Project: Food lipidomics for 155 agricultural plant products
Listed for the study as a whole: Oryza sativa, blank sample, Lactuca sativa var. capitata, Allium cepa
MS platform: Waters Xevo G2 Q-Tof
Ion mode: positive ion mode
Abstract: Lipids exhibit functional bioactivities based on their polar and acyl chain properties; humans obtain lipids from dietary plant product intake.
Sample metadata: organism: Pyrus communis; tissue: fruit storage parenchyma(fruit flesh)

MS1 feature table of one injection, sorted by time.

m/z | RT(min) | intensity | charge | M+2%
830.687 | 5.88 | 7.8e2 | - | -
716.516 | 5.88 | 6.2e2 | - | -
668.613 | 5.88 | 2.5e2 | - | -
156.141 | 5.88 | 2.8e2 | - | -
759.212 | 5.89 | 8.3e2 | 1 | -
787.596 | 5.89 | 3.4e2 | - | -
129.107 | 5.89 | 3.3e2 | - | -
715.510 | 5.89 | 3.1e2 | - | -
128.111 | 5.89 | 3.0e2 | - | -
695.464 | 5.89 | 2.4e2 | - | -
655.651 | 5.89 | 2.5e2 | - | -
171.148 | 5.89 | 4.0e2 | - | -
758.571 | 5.90 | 7.9e2 | - | -
427.381 | 5.90 | 5.1e2 | - | -
114.092 | 5.90 | 2.3e2 | - | -
697.662 | 5.90 | 3.9e2 | - | -
761.211 | 5.90 | 3.9e2 | - | -
759.577 | 5.91 | 6.3e2 | - | -
167.035 | 5.91 | 4.9e2 | - | -
151.122 | 5.91 | 3.8e2 | - | -
762.215 | 5.91 | 3.5e2 | - | -
710.457 | 5.91 | 3.2e2 | - | -
391.293 | 5.91 | 8.3e2 | - | -
758.230 | 5.91 | 8.1e2 | - | -
760.606 | 5.91 | 7.5e2 | - | -
641.581 | 5.91 | 3.9e2 | - | -
715.420 | 5.91 | 3.5e2 | - | -
156.136 | 5.91 | 2.8e2 | - | -
142.124 | 5.91 | 2.7e2 | - | -
716.532 | 5.92 | 3.8e2 | - | -
710.487 | 5.92 | 6.1e2 | - | -
876.689 | 5.92 | 2.5e2 | - | -
689.496 | 5.92 | 3.7e2 | - | -
279.160 | 5.92 | 3.3e2 | - | -
785.578 | 5.92 | 2.5e2 | - | -
697.649 | 5.93 | 5.3e2 | - | -
693.446 | 5.93 | 4.2e2 | - | -
171.152 | 5.93 | 3.2e2 | - | -
338.342 | 5.93 | 3.0e2 | - | -
845.688 | 5.93 | 2.5e2 | - | -
912.754 | 5.93 | 2.4e2 | - | -
899.755 | 5.94 | 7.7e2 | - | -
782.582 | 5.94 | 6.6e2 | - | -
871.723 | 5.94 | 5.6e2 | - | -
912.700 | 5.94 | 4.8e2 | - | -
761.593 | 5.94 | 3.4e2 | - | -
945.610 | 5.94 | 3.1e2 | - | -
864.672 | 5.94 | 2.7e2 | - | -
885.712 | 5.95 | 5.5e2 | - | -
914.720 | 5.95 | 3.0e2 | - | -
1047.789 | 5.96 | 6.5e2 | - | -
927.730 | 5.96 | 5.5e2 | - | -
878.624 | 5.96 | 5.0e2 | - | -
877.639 | 5.96 | 4.2e2 | - | -
715.502 | 5.96 | 3.9e2 | - | -
517.299 | 5.96 | 3.8e2 | - | -
711.468 | 5.96 | 3.4e2 | - | -
947.573 | 5.96 | 3.3e2 | 1 | -
815.641 | 5.96 | 2.6e2 | - | -
843.674 | 5.96 | 2.5e2 | - | -
916.722 | 5.96 | 2.3e2 | - | -
667.647 | 5.97 | 5.6e2 | - | -
691.506 | 5.97 | 4.8e2 | - | -
111.093 | 5.97 | 2.8e2 | - | -
1048.775 | 5.97 | 2.7e2 | - | -
945.758 | 5.97 | 2.5e2 | - | -
926.751 | 5.98 | 3.9e2 | - | -
886.706 | 5.98 | 3.0e2 | - | -
945.553 | 5.98 | 2.4e2 | - | -
884.737 | 5.99 | 7.7e2 | - | -
717.523 | 5.99 | 3.8e2 | - | -
930.741 | 5.99 | 3.1e2 | - | -
392.287 | 6.01 | 3.6e2 | - | -
786.598 | 6.02 | 5.1e2 | - | -
1078.756 | 6.02 | 4.8e2 | 1 | -
427.375 | 6.02 | 4.5e2 | - | -
1061.793 | 6.02 | 3.7e2 | - | -
695.456 | 6.02 | 2.4e2 | - | -
699.277 | 6.02 | 6.8e2 | - | -
1459.958 | 6.02 | 4.9e2 | 1 | -
844.702 | 6.02 | 3.7e2 | - | -
1074.808 | 6.03 | 7.5e2 | - | -
169.131 | 6.03 | 4.2e2 | - | -
1077.775 | 6.03 | 7.1e2 | - | -
843.654 | 6.03 | 3.4e2 | - | -
699.245 | 6.04 | 6.4e2 | - | -
1060.805 | 6.04 | 5.3e2 | 1 | -
844.681 | 6.04 | 4.1e2 | - | -
878.653 | 6.04 | 2.6e2 | - | -
758.554 | 6.04 | 6.8e2 | - | -
715.515 | 6.04 | 2.7e2 | - | -
858.710 | 6.04 | 5.2e2 | - | -
171.153 | 6.04 | 3.7e2 | - | -
862.672 | 6.04 | 3.7e2 | - | -
139.123 | 6.04 | 2.8e2 | - | -
716.517 | 6.05 | 6.6e2 | - | -
183.151 | 6.05 | 5.6e2 | - | -
519.479 | 6.05 | 4.7e2 | - | -
1065.758 | 6.05 | 4.3e2 | - | -
667.611 | 6.05 | 4.2e2 | - | -
691.513 | 6.05 | 3.1e2 | - | -
301.220 | 6.05 | 3.1e2 | - | -
758.577 | 6.05 | 7.8e2 | - | -
169.134 | 6.05 | 7.6e2 | - | -
784.573 | 6.05 | 4.9e2 | - | -
842.654 | 6.05 | 3.7e2 | - | -
517.291 | 6.05 | 2.6e2 | - | -
125.106 | 6.06 | 6.2e2 | - | -
167.033 | 6.06 | 4.1e2 | - | -
1074.788 | 6.06 | 2.4e2 | - | -
1077.758 | 6.06 | 4.3e2 | - | -
219.175 | 6.06 | 3.4e2 | - | -
338.344 | 6.06 | 2.8e2 | - | -
595.468 | 6.06 | 2.8e2 | - | -
688.494 | 6.07 | 7.3e2 | - | -
716.533 | 6.07 | 4.9e2 | - | -
689.489 | 6.07 | 4.0e2 | - | -
699.261 | 6.07 | 3.9e2 | - | -
785.597 | 6.07 | 3.3e2 | - | -
691.483 | 6.07 | 2.3e2 | - | -
198.161 | 6.07 | 2.3e2 | - | -
666.600 | 6.07 | 8.5e2 | - | -
714.517 | 6.07 | 6.5e2 | - | -
688.508 | 6.07 | 4.5e2 | - | -
114.091 | 6.08 | 3.2e2 | - | -
199.175 | 6.08 | 2.9e2 | - | -
788.616 | 6.08 | 3.3e2 | - | -
760.588 | 6.09 | 6.5e2 | 1 | -
125.108 | 6.09 | 4.2e2 | - | -
190.958 | 6.09 | 8.4e2 | - | -
714.502 | 6.09 | 7.8e2 | - | -
851.643 | 6.09 | 5.4e2 | - | -
1054.732 | 6.09 | 3.4e2 | 1 | -
850.669 | 6.09 | 2.3e2 | - | -
786.604 | 6.10 | 5.0e2 | - | -
111.095 | 6.10 | 3.0e2 | - | -
338.344 | 6.10 | 5.8e2 | - | -
669.672 | 6.10 | 5.2e2 | - | -
139.122 | 6.10 | 3.3e2 | - | -
156.139 | 6.10 | 2.8e2 | - | -
517.293 | 6.10 | 2.5e2 | - | -
782.579 | 6.11 | 6.1e2 | - | -
1048.769 | 6.11 | 3.6e2 | - | -
666.609 | 6.11 | 3.6e2 | - | -
697.478 | 6.11 | 2.7e2 | - | -
758.566 | 6.11 | 7.5e2 | - | -
207.159 | 6.11 | 3.8e2 | - | -
155.116 | 6.11 | 6.3e2 | - | -
183.149 | 6.11 | 4.3e2 | - | -
1049.790 | 6.11 | 4.1e2 | - | -
1459.937 | 6.11 | 3.3e2 | - | -
759.580 | 6.11 | 3.1e2 | - | -
814.648 | 6.11 | 2.5e2 | - | -
874.576 | 6.12 | 6.6e2 | - | -
129.103 | 6.12 | 4.5e2 | - | -
758.581 | 6.13 | 5.1e2 | - | -
128.109 | 6.13 | 4.4e2 | - | -
1024.810 | 6.13 | 3.9e2 | - | -
710.470 | 6.14 | 5.9e2 | - | -
690.496 | 6.14 | 3.8e2 | - | -
147.928 | 6.14 | 6.6e2 | - | -
844.689 | 6.14 | 3.3e2 | - | -
714.488 | 6.14 | 3.1e2 | - | -
1022.784 | 6.15 | 7.3e2 | 1 | -
427.373 | 6.15 | 3.7e2 | - | -
111.090 | 6.15 | 4.4e2 | - | -
715.507 | 6.15 | 3.4e2 | - | -
829.639 | 6.16 | 3.2e2 | - | -
714.534 | 6.16 | 3.2e2 | - | -
837.645 | 6.17 | 6.7e2 | - | -
1023.814 | 6.17 | 5.9e2 | - | -
782.548 | 6.17 | 5.3e2 | - | -
710.450 | 6.17 | 2.9e2 | - | -
427.381 | 6.17 | 4.7e2 | - | -
716.533 | 6.17 | 3.0e2 | - | -
195.121 | 6.17 | 2.4e2 | - | -
397.385 | 6.19 | 5.1e2 | - | -
680.668 | 6.19 | 4.5e2 | - | -
151.121 | 6.19 | 4.2e2 | - | -
207.158 | 6.19 | 2.5e2 | - | -
711.671 | 6.20 | 4.1e2 | - | -
711.484 | 6.20 | 3.9e2 | - | -
837.653 | 6.20 | 8.2e2 | - | -
834.710 | 6.20 | 4.5e2 | - | -
630.570 | 6.20 | 3.9e2 | - | -
758.568 | 6.20 | 7.2e2 | - | -
758.551 | 6.21 | 5.8e2 | - | -
716.500 | 6.21 | 3.6e2 | - | -
519.299 | 6.21 | 2.8e2 | - | -
413.261 | 6.21 | 2.5e2 | - | -
871.688 | 6.21 | 5.4e2 | 1 | -
171.145 | 6.21 | 4.1e2 | - | -
712.490 | 6.22 | 4.0e2 | - | -
142.124 | 6.22 | 2.8e2 | - | -
783.598 | 6.22 | 2.5e2 | - | -
188.961 | 6.22 | 8.5e2 | - | -
128.105 | 6.22 | 5.6e2 | - | -
129.106 | 6.22 | 2.9e2 | - | -
833.668 | 6.23 | 4.4e2 | - | -
171.151 | 6.24 | 5.2e2 | - | -
